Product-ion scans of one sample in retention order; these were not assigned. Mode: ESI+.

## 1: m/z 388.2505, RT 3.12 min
123.0656=6
133.0845=11
139.0081=8
149.0325=8
177.1110=17
189.0070=8
193.0873=12
221.1477=6
247.0373=6
283.1717=7
327.2124=5
371.2267=100
372.2378=17
373.2296=9
388.2551=13

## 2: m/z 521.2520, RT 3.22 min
235.0361=6
265.0851=4
267.1328=6
295.1347=4
297.1288=5
500.9935=6
501.2839=4
503.3185=7
504.2987=4
507.5094=7
521.2545=100

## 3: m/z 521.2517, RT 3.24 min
177.1091=4
181.0883=4
247.0373=10
271.1107=8
295.1011=6
306.0798=6
357.1741=7
498.6592=6
503.3127=15
504.3021=6
507.5062=5
521.2576=100

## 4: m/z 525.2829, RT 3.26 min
141.0415=3
176.0762=6
180.9868=4
249.0422=5
257.0907=6
273.0575=6
277.0605=5
277.0964=5
281.1051=4
283.1191=5
284.1126=4
355.0840=6
414.0623=6
510.2917=6
522.2647=8
523.2608=4
525.2870=100

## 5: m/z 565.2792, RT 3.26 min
177.1149=6
249.1152=3
264.1089=5
339.1428=3
341.1551=7
383.0197=5
397.2474=5
547.3248=5
565.2861=100

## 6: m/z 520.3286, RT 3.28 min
133.0851=27
146.1198=9
169.0642=8
177.1117=23
178.1177=8
221.1373=20
235.0882=8
249.0408=7
250.1010=10
271.1160=8
289.0591=9
295.1136=7
297.1791=9
353.2177=8
397.2528=8
459.2839=24
498.4903=10
498.5265=10
503.3061=81
504.3098=53
505.3133=8
520.3339=100

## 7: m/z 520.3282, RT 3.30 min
130.0791=7
133.0857=56
171.0082=8
177.1122=14
188.0429=7
221.1374=16
229.0760=7
272.1589=8
273.0622=11
273.1046=8
289.0862=7
295.1150=11
299.0193=10
319.1184=7
337.9510=8
394.1492=7
460.2827=9
503.3039=100
504.3118=35
505.3170=9
508.0292=8
520.3315=48

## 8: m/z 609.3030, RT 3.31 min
233.0918=6
295.1200=4
311.0826=6
319.0969=7
367.1783=4
382.1167=5
387.1932=4
426.0331=5
523.1664=5
592.3730=6
607.2805=5
609.3070=100

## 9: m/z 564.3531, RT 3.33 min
95.0529=8
128.0344=9
133.0846=28
152.0542=9
177.1119=7
189.1108=6
221.1371=8
247.0413=8
265.1676=8
269.3020=8
309.1952=18
315.1402=8
339.1424=8
341.1550=9
343.1737=8
353.2147=7
387.9078=9
435.2447=8
441.2734=6
547.3331=100
548.3331=37
564.3585=90

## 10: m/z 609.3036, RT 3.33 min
177.1106=8
213.0494=6
231.0739=5
247.0378=3
285.0850=5
307.0807=6
382.1609=4
387.1550=6
399.0802=5
591.3505=6
607.2847=4
609.3071=100

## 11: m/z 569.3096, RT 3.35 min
136.0621=2
247.0444=3
282.7192=2
295.1149=3
314.9552=2
321.1269=2
341.1640=2
349.1151=2
358.1143=2
369.1693=2
549.3284=3
566.3748=2
567.2348=2
569.3143=100

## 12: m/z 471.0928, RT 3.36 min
124.0378=4
128.9632=4
128.9979=29
164.0355=3
227.0615=5
231.0813=3
233.1221=4
247.0442=100
248.0452=18
249.0397=13
250.1397=3
259.0485=3
271.1074=3
273.0483=5
283.1099=3
291.1174=3
295.1190=3
317.9532=3
371.2158=3
422.1012=4
469.1720=4
469.2995=4

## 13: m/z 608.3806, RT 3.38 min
133.0843=11
171.0142=9
175.0872=8
177.1106=12
247.0904=9
259.0905=15
265.1559=7
317.1488=9
321.1167=7
385.2202=8
415.2521=8
472.1870=7
591.3550=63
592.3636=29
593.3455=10
606.2612=9
608.3838=100

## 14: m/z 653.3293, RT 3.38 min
121.0218=8
162.1134=8
247.0356=6
355.1715=6
379.0903=7
405.1410=7
415.2079=9
448.7766=8
636.3864=5
651.3167=8
653.3345=100

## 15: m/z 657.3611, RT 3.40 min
100.1144=2
117.0877=3
214.1367=3
229.1333=2
256.1635=3
281.1332=4
305.0830=2
334.0796=3
335.0625=2
350.2758=2
380.1713=2
413.1116=3
427.1507=3
436.1817=2
653.3414=2
654.3325=7
654.4114=3
655.3334=3
657.3651=100

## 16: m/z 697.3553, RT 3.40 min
277.0995=5
348.1399=5
371.1134=5
374.0464=6
411.1787=3
556.0665=5
695.3063=4
695.4149=3
697.3616=100

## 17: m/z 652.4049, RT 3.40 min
133.0892=16
175.0957=9
177.1138=10
312.2028=8
333.7065=8
334.2214=11
341.0588=8
385.1971=8
393.1551=11
419.1566=8
426.2181=9
451.1380=8
550.5229=9
563.2935=8
601.3922=8
634.0695=7
635.3930=17
636.3804=14
644.3747=10
649.2940=7
650.2919=7
652.4133=100

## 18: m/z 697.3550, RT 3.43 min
133.0853=28
177.1129=17
221.1309=14
289.1763=13
329.1450=10
345.0073=13
371.2261=9
391.4106=12
400.1478=8
431.1632=12
434.1666=12
523.6669=12
679.4175=23
680.4077=13
681.4259=15
694.4013=14
695.2123=8
697.3611=100

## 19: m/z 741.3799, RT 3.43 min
309.1283=9
437.1983=6
490.9833=8
688.8101=8
717.3276=7
721.4164=5
724.4385=6
738.4521=12
741.3900=100

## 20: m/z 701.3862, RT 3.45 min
199.0343=4
265.1795=4
329.1643=3
331.0581=4
356.1899=4
405.2074=3
413.1895=2
438.6579=4
594.3585=3
697.3544=8
698.3651=8
699.3620=3
701.3920=100

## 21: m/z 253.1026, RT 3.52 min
96.0250=5
105.0751=4
110.0706=4
119.0536=4
121.0493=4
132.0875=4
167.1107=4
177.1200=4
178.0522=4
193.0854=28
198.0872=4
225.1148=5
227.0599=3
237.1418=3
251.1190=9
253.1043=100

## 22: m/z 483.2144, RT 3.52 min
68.0988=5
115.0682=6
144.0761=6
162.9705=5
193.0806=9
195.0923=5
196.0212=7
215.0644=4
249.1016=7
251.1246=7
252.1276=4
253.1033=100
254.1060=18
265.1084=5
273.0601=4
289.0527=11
290.0595=4
419.2257=5
425.1361=4
462.1816=4
480.2374=5
481.2527=5

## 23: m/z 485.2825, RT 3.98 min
141.0320=31
161.1183=23
199.1485=30
235.0881=29
238.1401=32
265.1343=30
273.0562=82
279.1293=24
305.0845=26
337.2455=29
345.1294=22
367.1737=26
408.2267=23
412.2855=100
413.2792=42
414.2933=27
430.2937=40
448.3029=33
466.3172=79
467.3169=26
470.2865=35
483.2715=25

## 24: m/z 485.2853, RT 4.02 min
159.1164=22
193.0832=20
227.1465=27
235.1280=21
238.1425=38
239.1424=45
273.0618=100
274.0643=48
319.2407=34
337.2504=91
412.2825=52
413.2776=49
430.2962=28
431.2930=37
448.3022=39
449.3043=26
466.3095=58
467.3138=41
468.3193=30
471.2917=24
483.2346=29
485.2883=42

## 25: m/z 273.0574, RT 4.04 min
107.0870=1
109.1030=1
119.0840=1
139.0356=4
140.0419=2
141.0354=8
142.0394=2
146.1075=1
155.0138=12
171.0074=3
172.0118=1
181.0991=1
199.1073=1
211.1753=1
213.1626=1
235.2099=1
244.1307=2
252.7812=1
253.1359=2
255.1449=1
262.1292=1
273.0595=100

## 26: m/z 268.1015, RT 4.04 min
101.9928=9
105.0692=8
119.0527=100
120.0535=11
132.0806=8
133.1135=8
137.0895=8
141.0342=9
143.0894=8
149.0988=9
188.1710=10
193.0849=9
209.0784=8
219.1097=9
220.1137=10
239.2072=8
251.0766=10
251.1081=9
253.1029=7
259.1033=8
266.1482=8
266.2071=8

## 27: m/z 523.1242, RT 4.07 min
119.0497=4
121.0513=3
139.0371=3
141.0348=6
155.0140=10
173.0097=2
238.1360=3
251.0818=2
271.1601=2
273.0594=100
274.0617=20
275.0545=9
275.1257=2
331.1414=2
361.1769=2
487.3205=2
520.2311=3
521.2654=2

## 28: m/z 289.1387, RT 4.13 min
104.0133=5
151.0757=6
160.0737=5
171.1115=8
174.1573=7
179.1079=5
185.0439=5
195.0838=6
200.0907=6
201.1011=6
207.1351=6
228.0860=6
229.1227=12
239.1219=6
257.1261=27
270.2231=5
273.0552=6
278.1989=9
286.7025=10
287.0726=5
287.2121=6
289.1395=100

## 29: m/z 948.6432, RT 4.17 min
337.2542=13
338.2541=5
412.2844=57
413.2878=22
430.2963=34
431.2976=13
432.2989=4
448.3054=13
449.3113=6
466.3139=18
467.3158=8
483.3441=12
484.3526=4
488.2977=100
489.3008=14
504.2630=15
717.9409=4
718.9471=4
931.6280=33
932.6270=16
933.6271=7
948.6528=6

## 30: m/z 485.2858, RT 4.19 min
210.1321=14
227.1418=23
237.1080=17
241.1968=15
255.1657=19
265.1028=15
273.0625=18
295.2360=16
303.1047=19
337.2538=45
338.2586=16
412.2854=70
413.2864=38
430.2946=74
431.3045=27
448.3050=49
449.3056=18
466.3140=45
467.3235=44
468.3257=22
470.2871=34
485.2914=100

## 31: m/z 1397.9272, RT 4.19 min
337.2429=3
412.2826=41
413.2920=11
413.3685=3
414.2954=9
430.2935=75
431.2951=22
448.3068=39
449.3099=19
450.3069=4
466.3172=63
467.3169=22
467.3673=5
468.3210=10
469.3202=3
931.6267=100
931.8053=3
932.6275=33
933.6360=17
934.6315=5
969.5990=5
1397.9242=6

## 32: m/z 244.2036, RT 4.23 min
116.0483=7
132.0792=16
133.0858=8
134.0926=5
137.0273=6
143.0847=7
146.0953=11
147.0948=10
158.1071=7
159.0739=8
160.1087=7
167.1036=6
174.1600=11
184.0713=8
202.1591=11
203.1030=19
212.1736=8
221.1228=5
222.1182=6
241.1336=8
242.1838=6
244.2056=100

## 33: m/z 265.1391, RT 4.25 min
105.0698=5
119.0550=14
123.0779=5
128.0595=6
133.0674=5
135.0812=6
143.0668=9
159.1206=7
162.0980=7
169.0108=6
175.0638=6
179.1075=5
198.1332=5
201.0886=8
201.1271=9
207.1297=5
211.0579=5
212.0836=6
219.2360=7
249.1062=4
263.1277=11
265.1411=100

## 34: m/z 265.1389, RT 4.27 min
105.0686=5
115.0731=7
117.0705=7
119.0530=11
121.1025=6
128.0650=6
136.1361=6
147.1210=6
149.1009=7
150.1061=5
155.0842=6
165.1191=6
171.1138=5
173.1453=7
187.1166=5
221.1201=5
236.1161=11
244.0981=6
263.1289=8
263.1642=9
263.2175=6
265.1404=100

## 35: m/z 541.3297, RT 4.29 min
107.0781=6
111.0783=6
169.0299=7
175.1519=6
244.1411=11
245.0213=5
267.1288=5
273.0565=28
275.0611=6
289.0896=100
290.0251=7
290.0906=8
291.0822=7
292.0986=6
293.1751=10
303.1153=8
304.0711=7
307.1550=7
370.2966=6
431.1787=6
534.2270=6
541.3312=28

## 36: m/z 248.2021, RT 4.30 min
95.0837=3
107.0861=4
119.0513=22
133.1005=3
142.0845=3
147.0696=3
147.1186=4
153.0930=4
153.1324=6
155.0556=4
156.1107=4
163.0056=3
163.1148=4
163.9897=3
170.1629=9
175.1469=3
188.1750=15
189.1718=4
205.0311=4
219.1777=3
246.2120=4
248.2040=100

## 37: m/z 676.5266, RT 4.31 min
130.0856=21
142.0466=17
143.0796=18
157.1020=21
261.1492=18
321.1594=36
329.1750=18
333.7079=26
373.1933=24
521.3381=23
521.8422=27
534.2133=17
553.7270=20
573.4478=25
579.3782=20
630.4185=17
643.5399=17
644.5070=35
673.4105=31
674.4140=18
674.8789=26
676.5331=100

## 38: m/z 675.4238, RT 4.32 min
131.0848=7
135.0777=6
137.0959=10
145.1009=7
195.1346=8
209.1552=7
293.1764=9
293.2245=8
351.2186=7
381.2723=9
412.1892=7
445.3322=9
571.3869=7
597.4034=7
598.3864=7
599.4097=10
612.4912=9
629.4225=13
644.5037=10
657.4135=7
673.4089=15
675.4271=100

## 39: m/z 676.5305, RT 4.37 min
133.0970=16
137.0965=37
138.1281=23
145.0998=15
163.1123=13
171.1155=19
175.1143=13
183.1417=12
221.1532=15
229.1605=15
319.2236=13
381.2714=14
403.2423=12
445.3294=13
565.3630=19
597.3951=29
599.4103=15
612.4833=12
644.5076=32
657.4201=15
673.4109=20
676.5359=100

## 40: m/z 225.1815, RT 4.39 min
91.0548=5
104.9035=5
114.1013=4
127.0875=13
132.1112=18
134.1018=4
140.0682=10
150.0887=7
167.0912=4
174.1125=5
188.0535=5
190.9960=6
199.0733=4
204.1751=37
207.0318=7
208.0327=6
209.0259=4
210.0753=4
223.0618=4
223.1293=8
223.1581=7
225.1830=100

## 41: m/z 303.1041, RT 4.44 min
121.0987=2
123.0807=1
130.0747=1
141.0339=2
151.1109=2
157.1003=2
163.1153=1
169.0833=3
171.1262=2
173.1345=2
185.0606=3
187.1456=1
200.0628=1
213.1192=2
227.1801=2
229.0921=1
229.1523=1
267.2097=2
285.2232=2
301.0897=8
301.2862=2
303.1071=100

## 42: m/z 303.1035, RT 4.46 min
123.1139=5
131.0851=4
135.1168=4
147.1139=5
149.1000=4
151.1075=4
157.1007=4
163.1077=4
169.0829=4
173.1311=5
175.1537=5
177.1239=4
185.0611=7
192.0845=4
211.1524=5
261.1629=4
275.2404=4
285.2197=6
301.0902=16
301.1543=5
301.2917=8
303.1058=100

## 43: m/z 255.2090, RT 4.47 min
102.0652=8
109.0993=19
111.0808=11
119.0521=8
139.0790=8
141.0887=8
151.0726=13
151.1090=7
151.1477=11
157.0761=7
170.1622=10
175.0747=8
179.1038=10
184.1309=8
188.1735=32
195.1380=18
196.1432=6
199.0921=7
225.1508=8
246.2129=8
253.1743=9
255.2122=100

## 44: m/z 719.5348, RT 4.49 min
102.0543=18
133.0653=9
152.0787=9
163.1107=11
169.1182=11
171.1338=11
174.1310=11
255.2005=10
297.1615=9
337.1516=11
349.1928=10
365.1919=11
377.2233=11
392.2166=11
419.2498=12
437.1845=9
564.3318=12
688.5200=17
715.4372=14
716.4582=10
717.5228=14
719.5436=100

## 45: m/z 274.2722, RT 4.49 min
128.0614=10
141.0672=7
142.0722=12
143.0835=8
147.0803=8
148.0032=9
157.0978=7
159.0848=7
171.0101=10
171.1365=15
173.0593=7
177.1437=8
180.1154=7
183.1171=7
204.1856=7
225.1789=13
235.1321=7
244.1416=7
255.1615=7
257.1787=7
272.1991=8
274.2722=100

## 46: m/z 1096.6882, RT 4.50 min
132.0806=8
191.1064=7
285.0749=8
448.7076=8
468.2135=6
473.3019=9
585.3067=8
615.3391=7
657.4061=6
660.2300=6
1094.6724=7
1096.6989=100

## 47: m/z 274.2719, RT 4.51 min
107.0830=6
121.0664=6
121.1027=6
133.1019=6
139.0386=5
143.0822=6
145.1005=5
151.1100=5
154.8999=5
161.0944=6
171.0054=6
172.1187=5
185.0960=5
185.1331=5
195.1365=8
200.2566=6
202.0804=5
211.1520=8
225.1851=12
242.1019=7
272.0602=6
274.2738=100

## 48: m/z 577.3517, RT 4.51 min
105.0686=9
128.1063=7
129.0562=8
137.0952=8
150.1009=6
163.1074=8
167.0810=7
184.0725=13
185.1358=8
204.1736=7
225.1790=8
239.1249=8
243.1760=8
248.2022=7
303.1094=15
327.1998=8
349.1568=7
385.2350=7
419.2251=7
574.3592=11
575.3676=12
577.3569=100

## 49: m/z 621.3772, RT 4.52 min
169.1275=9
197.1475=9
225.1843=13
226.1332=9
263.1589=9
292.1905=9
299.1822=19
303.0988=12
345.1190=14
349.1698=11
365.2208=9
395.2344=12
398.7343=9
399.2786=9
430.2012=9
458.9050=9
521.3343=14
539.2363=11
601.3947=9
618.3163=12
619.3745=17
621.3793=100

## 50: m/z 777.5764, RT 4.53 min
95.8866=5
102.0533=13
111.0800=9
119.0825=9
137.0950=6
163.0695=6
173.0960=6
173.1330=7
227.1687=6
247.1664=6
255.2051=14
353.2098=5
365.1338=5
403.2365=5
451.2281=6
743.5400=5
744.5535=5
745.5477=9
746.5629=9
747.5613=6
775.5718=18
777.5796=100

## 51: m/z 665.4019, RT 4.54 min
100.1113=18
162.1111=21
181.0777=8
225.1744=10
299.1706=10
345.1183=13
345.6504=7
355.1772=11
377.2331=10
397.1875=9
424.1387=8
475.2208=8
492.3064=10
519.7467=8
521.3439=13
521.8540=9
541.0303=8
574.8552=7
651.7815=7
663.4084=30
663.9003=22
665.4087=100

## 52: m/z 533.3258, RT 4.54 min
171.1047=6
186.1135=8
204.1743=11
211.1783=6
220.0204=6
223.1342=7
225.1844=10
249.0858=6
263.2076=6
264.1603=7
269.2205=6
295.0637=7
303.1031=8
341.1835=6
375.2016=8
375.2554=6
401.3428=7
495.3981=7
508.3386=7
508.3769=6
531.3088=6
533.3288=100

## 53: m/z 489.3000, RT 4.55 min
127.0790=7
143.8160=7
153.0910=9
153.1328=7
168.1085=7
186.1495=7
201.0795=7
203.1073=7
232.1848=7
257.8726=7
262.1216=6
264.1232=7
271.2115=7
298.1327=7
318.2217=7
342.7355=7
343.1554=7
376.0840=7
442.2643=7
449.3611=8
487.3104=13
489.3030=100

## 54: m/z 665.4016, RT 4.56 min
98.9568=7
100.1156=8
118.0820=6
162.1146=13
170.1157=9
179.0789=6
200.1051=6
204.1740=6
225.1821=11
265.1960=6
301.0832=9
303.1070=10
334.2044=6
345.1166=13
357.1947=7
361.1131=8
404.2466=7
514.8394=10
520.8341=6
663.1952=7
663.3956=25
665.4064=100

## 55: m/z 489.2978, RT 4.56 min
119.0857=5
133.0904=5
145.1079=5
152.0594=5
175.0906=5
195.1116=5
203.1097=5
225.1831=6
247.1300=4
285.7608=5
287.1596=8
302.6901=6
321.1697=6
335.1798=5
351.1747=6
380.6995=5
395.7346=5
435.7143=6
475.1801=4
487.2600=4
487.3141=6
489.3025=100

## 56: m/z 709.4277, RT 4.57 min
155.1107=7
159.0778=8
169.1314=6
195.1415=8
225.1866=11
277.1262=7
331.1872=7
332.1905=8
333.2059=9
343.2269=9
345.1132=7
363.1320=8
365.1966=10
367.2444=7
379.2069=7
387.2484=6
403.2427=6
521.1742=7
689.3801=7
705.4804=6
706.5552=7
709.4357=100

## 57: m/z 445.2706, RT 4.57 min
105.0672=6
110.0644=8
136.0860=7
143.0849=8
145.1047=6
146.9986=8
175.1142=8
176.1237=7
188.1757=6
195.1098=7
216.1438=9
220.1534=8
225.1865=7
277.1361=8
287.1146=7
287.1474=6
332.8014=8
334.1888=7
337.4179=8
383.2532=11
443.2470=6
445.2762=100

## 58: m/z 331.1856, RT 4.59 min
123.0808=18
129.0741=33
131.0408=25
135.0789=18
154.0710=21
157.0985=41
159.1156=23
175.1055=18
189.0890=29
199.0945=21
215.0764=35
243.1113=28
255.1745=55
259.0926=19
285.1447=25
287.0732=19
287.2034=19
295.1585=20
295.2211=31
302.1757=26
329.1741=42
331.1892=100

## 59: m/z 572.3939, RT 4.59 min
111.0807=13
125.0945=9
133.0869=14
137.0957=15
158.1073=10
184.0716=11
185.1524=100
186.1568=20
216.0911=10
253.1358=14
289.1529=15
303.1102=31
304.1114=17
305.0985=18
333.1449=14
423.2179=11
467.1740=10
527.7303=9
540.3139=10
555.3748=32
556.3795=10
569.3195=12

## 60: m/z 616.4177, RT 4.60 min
185.1538=73
186.1586=24
225.1866=14
248.2038=17
265.1700=14
271.1003=15
303.1044=100
304.1049=29
305.1022=27
333.1181=75
335.1146=19
342.6805=13
343.2179=14
365.1949=13
403.2513=39
467.1783=17
599.3959=14
600.4078=13
613.3138=14
613.3501=17
613.3850=29
616.4148=55

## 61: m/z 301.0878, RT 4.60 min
119.0847=7
120.0873=7
123.0790=8
135.1151=8
141.0352=15
145.0986=8
147.1200=9
149.1291=7
159.1163=9
161.1306=10
169.0839=7
171.1133=8
175.1491=17
183.0461=9
185.0616=12
216.0970=10
253.1232=7
257.2265=8
267.2144=9
282.2361=13
299.1824=28
301.0904=100

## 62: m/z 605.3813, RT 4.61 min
133.0999=11
147.0806=12
184.0723=13
232.1366=8
265.1571=8
303.1031=29
333.1094=11
377.1391=8
443.2985=8
483.3208=8
497.3449=29
498.3449=16
513.3399=21
555.3539=16
556.3615=8
559.2806=8
573.3651=10
588.3870=11
602.3965=10
603.3354=13
603.4117=14
605.3884=100

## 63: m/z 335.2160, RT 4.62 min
91.0569=8
107.0823=9
119.0860=14
131.0847=12
149.0937=10
150.1017=11
171.1165=17
175.0826=8
199.1160=13
205.1015=8
232.2032=10
251.1053=8
255.1749=11
273.1805=11
274.1873=11
276.2277=11
301.2120=9
315.1605=9
333.1156=100
333.1614=13
333.2015=41
335.2166=25

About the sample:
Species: Cyanobacteria
MS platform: maXis
Preparation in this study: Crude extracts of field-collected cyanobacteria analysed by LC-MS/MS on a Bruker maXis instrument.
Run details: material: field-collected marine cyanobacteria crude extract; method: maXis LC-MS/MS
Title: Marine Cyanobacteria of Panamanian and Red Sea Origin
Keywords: cyanobacteria
